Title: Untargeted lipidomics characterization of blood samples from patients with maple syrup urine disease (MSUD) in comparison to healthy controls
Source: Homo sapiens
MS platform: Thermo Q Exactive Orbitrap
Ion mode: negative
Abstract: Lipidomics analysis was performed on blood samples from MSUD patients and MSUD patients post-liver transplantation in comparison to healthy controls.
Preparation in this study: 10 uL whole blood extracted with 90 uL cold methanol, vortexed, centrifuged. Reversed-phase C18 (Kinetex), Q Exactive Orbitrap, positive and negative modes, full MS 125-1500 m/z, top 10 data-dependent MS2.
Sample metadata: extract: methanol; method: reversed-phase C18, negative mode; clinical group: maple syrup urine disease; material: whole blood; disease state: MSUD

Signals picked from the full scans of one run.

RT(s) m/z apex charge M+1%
211 1031.6937 9.0e4 - -
211 1111.8459 6.9e4 - -
211 159.0651 5.6e4 - -
212 1015.7184 1.9e5 1 59
212 1069.9268 1.6e5 - -
212 971.6809 1.5e5 1 61
212 1125.8624 1.5e5 1 98
212 962.7191 1.2e5 - -
212 606.4482 1.2e5 - -
212 1097.9557 1.1e5 - -
212 981.7250 8.5e4 - -
212 425.1855 7.2e4 - -
212 844.6627 6.5e4 - -
213 750.6612 1.9e5 - -
213 917.7332 1.8e5 1 53
213 1139.8754 1.7e5 1 55
213 864.6834 1.4e5 - -
213 945.7362 1.3e5 - -
213 969.7267 1.3e5 - -
213 763.5892 1.2e5 - -
213 1153.8928 1.0e5 - -
213 1051.6695 6.2e4 - -
214 958.7905 2.0e5 1 82
214 1004.7697 1.7e5 - -
214 964.7360 1.5e5 1 61
214 1030.7851 9.7e4 - -
214 638.6105 9.5e4 - -
214 738.4739 4.8e4 - -
215 776.6401 7.6e4 - -
215 837.6570 5.9e4 - -
216 729.6345 1.7e5 - -
216 752.6777 1.6e5 - -
216 973.7696 1.2e5 - -
216 940.7348 1.2e5 1 58
217 678.6406 1.6e5 1 51
217 1015.7915 1.3e5 - -
217 870.6784 8.4e4 - -
217 789.6142 5.1e4 - -
217 768.5498 3.1e4 - -
217 790.6539 1.9e5 - -
